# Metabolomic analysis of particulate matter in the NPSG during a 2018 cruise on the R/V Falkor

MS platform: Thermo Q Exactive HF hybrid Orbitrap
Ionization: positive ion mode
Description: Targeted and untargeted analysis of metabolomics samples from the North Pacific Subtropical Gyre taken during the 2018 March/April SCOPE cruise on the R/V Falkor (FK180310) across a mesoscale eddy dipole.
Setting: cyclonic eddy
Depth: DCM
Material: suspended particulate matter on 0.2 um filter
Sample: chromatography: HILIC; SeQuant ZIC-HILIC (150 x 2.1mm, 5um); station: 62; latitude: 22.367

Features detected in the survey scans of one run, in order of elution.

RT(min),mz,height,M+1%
19.42,184.057,5.4e4,-
19.42,278.211,4.1e4,-
19.43,105.043,3.8e4,-
19.45,101.026,1.5e5,-
19.45,224.037,4.0e4,-
19.46,192.102,3.9e4,-
19.52,95.049,7.7e4,-
19.54,128.019,4.6e4,-
19.54,316.175,4.0e4,-
19.55,152.082,4.1e4,-
19.63,141.139,5.1e4,-
19.63,154.123,4.4e4,-
19.74,249.185,3.8e4,-
19.75,221.023,1.6e5,-
19.75,222.149,4.1e4,-
19.78,222.024,4.4e4,-
19.78,345.916,4.4e4,-
19.80,236.953,1.1e5,-
19.80,223.987,1.0e5,-
19.81,95.049,6.6e4,-
19.83,303.926,3.8e4,-
19.84,153.033,1.2e5,-
19.86,102.067,3.9e4,-
19.87,303.959,5.5e4,-
19.91,110.009,4.0e4,-
19.92,302.925,9.6e4,-
19.92,95.050,7.2e4,-
19.92,238.951,4.7e4,-
19.94,154.948,5.8e4,-
19.95,328.904,4.0e4,-
19.97,368.897,7.2e4,-
19.97,239.964,6.3e4,-
19.97,237.001,6.1e4,-
19.97,125.986,5.8e4,-
19.97,223.021,5.3e4,-
19.97,304.923,3.8e4,-
19.98,267.977,7.0e4,-
19.98,173.081,3.9e4,-
20.03,179.997,6.7e4,-
20.04,195.974,1.9e5,-
20.09,219.989,3.0e5,-
20.09,261.946,1.3e5,-
20.09,221.987,9.1e4,-
20.10,220.920,1.4e5,-
20.10,222.953,1.0e5,-
20.10,98.991,7.9e4,-
20.10,289.958,6.1e4,-
20.10,411.989,4.7e4,-
20.12,218.955,1.4e5,27
20.12,152.047,6.2e4,-
20.12,195.088,4.0e4,-
20.13,140.017,1.2e5,-
20.13,80.980,1.2e5,-
20.13,295.152,4.9e4,-
20.13,196.974,4.5e4,-
20.13,385.183,4.4e4,-
20.15,244.935,3.2e5,23
20.15,260.912,1.7e5,-
20.15,220.990,7.6e4,-
20.15,245.969,6.1e4,-
20.15,215.973,4.7e4,-
20.15,136.022,4.6e4,-
20.16,165.012,1.4e5,-
20.16,178.963,8.5e4,-
20.16,285.131,7.3e4,-
20.16,343.173,4.6e4,-
20.16,369.189,4.5e4,-
20.18,313.996,1.2e5,-
20.18,326.884,1.2e5,-
20.18,288.924,1.0e5,-
20.18,376.878,9.9e4,-
20.18,179.010,7.8e4,-
20.18,327.918,5.1e4,-
20.19,352.896,8.2e4,-
20.19,310.906,7.9e4,-
20.19,231.116,6.7e4,-
20.19,121.966,6.5e4,-
20.19,285.961,5.6e4,-
20.19,123.092,5.0e4,-
20.19,196.134,4.0e4,-
20.21,174.946,1.3e5,-
20.21,97.040,6.4e4,-
20.21,190.924,6.2e4,-
20.22,129.333,1.2e5,-
20.24,313.163,6.4e4,-
20.25,416.871,2.4e5,-
20.25,106.972,2.3e5,-
20.25,482.842,1.8e5,-
20.25,135.102,1.2e5,-
20.25,286.924,1.1e5,-
20.25,187.978,1.1e5,-
20.25,148.967,1.1e5,-
20.25,84.056,1.0e5,-
20.25,112.087,4.8e4,-
20.27,214.939,3.3e5,-
20.27,350.899,2.4e5,-
20.27,392.856,9.6e4,-
20.27,243.948,8.6e4,-
20.27,325.162,8.3e4,-
20.27,189.957,8.0e4,-
20.27,73.065,7.8e4,-
20.27,180.940,7.1e4,-
20.27,335.978,6.9e4,-
20.27,108.081,6.4e4,-
20.27,230.917,6.1e4,-
20.27,136.971,5.8e4,-
20.29,548.815,1.4e5,-
20.29,720.766,1.1e5,-
20.29,300.904,1.1e5,-
20.29,271.115,1.0e5,-
20.29,150.001,9.8e4,-
20.29,386.875,7.2e4,-
20.29,99.081,6.0e4,-
20.30,80.948,1.2e5,-
20.30,118.123,9.6e4,-
20.30,95.049,6.5e4,-
20.30,136.112,5.5e4,-
20.30,192.138,5.1e4,-
20.30,239.089,5.0e4,-
20.32,417.872,8.4e4,-
20.32,458.827,8.4e4,-
20.32,483.844,7.2e4,-
20.33,227.294,7.6e4,-
20.34,311.146,9.4e4,-
20.34,163.978,7.3e4,-
20.34,418.868,7.2e4,-
20.34,84.012,7.0e4,-
20.34,128.817,6.6e4,-
20.36,128.878,1.2e5,-
20.36,396.865,9.5e4,-
20.36,327.141,9.3e4,-
20.36,211.094,8.5e4,-
20.36,385.183,7.7e4,-
20.36,484.840,7.3e4,-
20.36,351.900,6.8e4,-
20.36,109.076,5.9e4,-
20.38,266.929,2.5e5,-
20.38,225.207,7.3e4,-
20.39,188.948,8.7e4,-
20.39,283.115,8.3e4,-
20.39,293.136,5.3e4,-
20.41,253.917,1.9e5,-
20.41,60.064,1.4e5,-
20.41,550.834,8.7e4,-
20.41,89.072,5.3e4,-
20.42,334.865,2.5e5,-
20.42,90.977,1.3e5,-
20.42,120.940,9.0e4,-
20.42,186.912,8.9e4,-
20.42,177.976,7.8e4,-
20.44,254.932,3.2e5,-
20.44,129.333,2.1e5,-
20.44,157.083,9.7e4,-
20.45,242.914,2.5e5,-
20.45,426.850,1.5e5,-
20.45,128.845,1.5e5,-
20.45,64.987,9.3e4,-
20.45,295.152,7.9e4,-
20.45,506.835,7.0e4,-
20.45,354.877,6.5e4,-
20.47,400.870,2.9e5,-
20.47,526.834,1.6e5,-
20.47,226.905,1.1e5,-
20.47,188.948,9.6e4,-
20.47,233.990,8.9e4,-
20.48,677.775,1.1e5,-
20.48,103.956,9.8e4,-
20.48,615.800,9.2e4,-
20.50,440.829,2.9e5,-
20.50,418.847,1.9e5,-
20.50,454.843,1.7e5,-
20.50,60.056,1.4e5,-
20.50,348.878,1.2e5,-
20.50,610.802,1.2e5,-
20.50,781.303,1.0e5,-
20.50,360.896,9.9e4,-
20.50,647.779,6.7e4,-
20.51,352.876,2.2e5,-
20.51,128.876,1.7e5,-
20.51,267.121,1.3e5,-
20.51,583.810,1.2e5,-
20.51,294.874,1.2e5,-
20.51,832.312,1.1e5,-
20.51,80.980,7.3e4,-
20.53,160.965,3.0e5,-
20.53,227.971,2.1e5,-
20.53,254.914,1.9e5,-
20.53,227.293,1.5e5,-
20.53,334.898,1.4e5,-
20.53,613.338,9.3e4,-
20.53,667.794,7.7e4,-
20.54,531.817,3.0e5,-
20.54,129.031,2.4e5,-
20.54,480.848,8.8e4,-
20.54,128.991,7.6e4,-
20.54,235.851,7.1e4,-
20.56,294.952,2.0e5,-
20.56,118.123,1.2e5,-
20.56,488.830,1.1e5,-
20.56,130.967,9.2e4,-
20.56,251.125,7.3e4,-
20.57,292.876,2.7e5,-
20.57,82.014,2.4e5,-
20.57,542.813,1.4e5,-
20.57,248.931,1.0e5,-
20.57,315.937,9.5e4,-
20.59,438.865,1.8e5,-
20.59,332.869,1.4e5,-
20.59,443.904,1.3e5,-
20.59,593.807,1.1e5,-
20.59,420.882,1.1e5,-
20.60,444.855,1.8e5,-
20.60,637.783,1.8e5,-
20.63,506.873,1.3e5,-
20.63,90.526,6.9e4,-
20.66,761.793,9.6e4,-
20.66,73.077,9.2e4,-
20.66,100.112,6.6e4,-
20.68,333.902,1.5e5,-
20.68,664.849,1.1e5,-
20.68,111.056,8.4e4,-
20.69,88.113,1.4e5,-
20.69,112.076,1.3e5,-
20.69,624.328,9.4e4,-
20.71,360.923,8.8e4,-
20.72,537.874,1.1e5,-
20.72,228.940,1.0e5,-
20.72,295.152,8.6e4,-
20.74,111.081,1.7e5,-
20.74,638.778,1.5e5,-
20.74,425.853,1.5e5,-
20.74,332.869,1.1e5,-
20.75,315.937,1.3e5,-
20.75,84.964,1.3e5,-
20.75,505.839,9.2e4,-
20.75,313.996,9.0e4,-
20.75,142.967,8.8e4,-
20.76,317.916,1.3e5,-
20.76,560.357,1.1e5,-
20.76,113.071,1.0e5,-
20.76,251.125,9.9e4,-
20.76,350.899,8.9e4,-
20.76,582.337,8.8e4,-
20.78,128.576,3.5e5,-
20.78,532.814,2.8e5,-
20.78,269.136,1.2e5,-
20.78,234.077,1.2e5,-
20.78,315.907,1.2e5,-
20.78,646.309,1.2e5,-
20.78,316.922,8.5e4,-
20.79,874.304,1.1e5,-
20.79,271.115,8.4e4,-
20.79,235.850,6.9e4,-
20.81,571.810,1.9e5,-
20.81,181.170,1.1e5,-
20.81,64.987,8.3e4,-
20.81,61.975,6.1e4,-
20.82,644.839,1.3e5,-
20.82,420.882,1.2e5,-
20.84,708.312,1.8e5,-
20.84,514.834,1.6e5,-
20.84,866.759,1.4e5,-
20.84,876.276,1.2e5,-
20.84,359.894,1.1e5,-
20.84,209.942,1.0e5,-
20.85,128.877,1.3e5,-
20.85,360.896,1.2e5,-
20.85,283.115,1.1e5,-
20.87,97.992,3.2e5,-
20.87,832.814,1.8e5,-
20.87,782.738,1.5e5,-
20.87,128.847,1.4e5,-
20.87,109.102,1.2e5,-
20.87,622.859,1.1e5,-
20.87,80.948,7.6e4,-
20.88,332.869,1.6e5,-
20.88,797.806,1.4e5,-
20.88,295.152,1.4e5,-
20.88,130.086,1.1e5,-
20.90,546.794,3.1e5,-
20.90,442.863,2.7e5,-
20.90,480.821,2.7e5,-
20.90,608.802,2.2e5,-
20.90,637.782,1.9e5,-
20.90,731.760,1.4e5,-
20.90,196.941,1.3e5,-
20.90,783.778,1.2e5,-
20.90,671.834,1.1e5,-
20.90,80.954,8.6e4,-
20.91,526.834,2.6e5,-
20.91,129.062,1.7e5,-
20.91,788.790,1.1e5,-
20.93,610.803,1.4e5,-
20.93,790.822,1.2e5,-
20.94,227.291,1.7e5,-
20.94,157.083,1.5e5,-
20.96,82.538,2.4e5,-
20.96,73.077,1.2e5,-
20.96,719.302,9.5e4,-
20.97,292.883,1.7e5,-
20.97,865.285,1.5e5,-
20.99,444.906,1.0e5,-
21.00,710.821,3.3e5,-
21.00,227.292,1.9e5,-
21.00,602.849,9.6e4,-
21.00,386.888,9.0e4,-
21.02,253.105,2.0e5,-
21.02,586.785,1.9e5,-
21.02,714.768,1.6e5,-
21.02,458.875,1.4e5,-
21.02,877.749,9.6e4,-
21.03,689.773,1.7e5,-
21.03,635.321,1.4e5,-
21.03,253.962,1.3e5,-
21.05,768.779,1.2e5,-
21.06,874.805,1.4e5,-
21.06,254.914,1.3e5,-
21.08,252.890,2.3e5,-
21.08,895.784,2.2e5,-
21.08,624.330,2.2e5,-
21.08,544.829,2.0e5,-
21.08,358.854,1.4e5,-
21.08,505.839,9.6e4,-
21.08,104.071,8.2e4,-
21.08,225.207,7.5e4,-
21.09,572.807,3.1e5,-
21.09,94.547,2.9e5,-
21.09,794.803,2.5e5,-
21.09,359.922,2.5e5,-
21.09,662.816,2.4e5,-
21.09,213.939,2.0e5,-
21.09,841.772,1.9e5,-
21.09,673.806,1.5e5,-
21.09,622.795,1.3e5,-
21.09,188.948,1.3e5,-
21.09,761.292,1.3e5,-
21.09,209.942,1.3e5,-
21.09,578.832,1.1e5,-
21.09,290.910,9.6e4,-
21.11,670.803,3.4e5,-
21.11,330.876,2.1e5,-
21.11,630.783,2.1e5,-
21.11,477.842,2.0e5,-
21.11,792.294,1.9e5,-
21.11,620.824,1.8e5,-
21.11,758.727,1.3e5,-
21.11,233.991,1.2e5,-
21.11,124.076,1.0e5,-
21.12,824.766,2.8e5,-
21.12,196.941,1.3e5,-
21.12,582.339,1.2e5,-
21.14,728.822,3.4e5,-
21.14,586.821,3.3e5,-
21.14,830.780,2.8e5,-
21.14,510.852,2.0e5,-
21.14,436.841,1.8e5,-
21.14,227.295,1.8e5,-
21.14,611.804,1.5e5,-
21.14,444.855,1.4e5,-
21.14,475.874,1.3e5,-
21.14,838.766,1.3e5,-
21.14,767.309,1.2e5,123
21.15,524.820,3.0e5,-
21.15,268.902,2.4e5,-
21.15,666.320,2.2e5,-
21.15,736.747,1.6e5,-
21.15,152.948,1.3e5,-
21.15,112.087,1.3e5,-
21.15,820.290,1.1e5,-
21.16,440.839,3.0e5,-
21.16,832.814,1.8e5,-
21.16,93.022,1.7e5,-
21.16,374.892,1.6e5,-
21.16,237.110,1.5e5,-
21.16,234.077,1.2e5,-
21.16,677.777,1.1e5,-
21.18,823.295,2.6e5,-
21.18,613.339,2.4e5,-
21.18,128.845,2.0e5,-
21.18,94.547,1.8e5,-
21.18,731.764,1.5e5,-
21.18,60.056,1.3e5,-
21.18,123.100,1.0e5,-
21.19,591.858,1.2e5,-
21.21,497.855,3.4e5,-
21.21,754.784,2.4e5,-
21.21,651.825,2.3e5,-
21.21,435.855,2.1e5,-
21.21,629.843,2.0e5,-
21.21,713.826,2.0e5,-
21.21,700.765,1.7e5,-
21.21,684.797,1.3e5,-
21.21,616.816,1.1e5,-
21.22,816.785,2.9e5,-
21.22,604.320,1.9e5,-
21.22,443.904,1.8e5,-
21.22,242.914,1.7e5,-
21.22,598.843,1.3e5,-
21.22,876.275,1.2e5,-
21.24,594.802,3.3e5,-
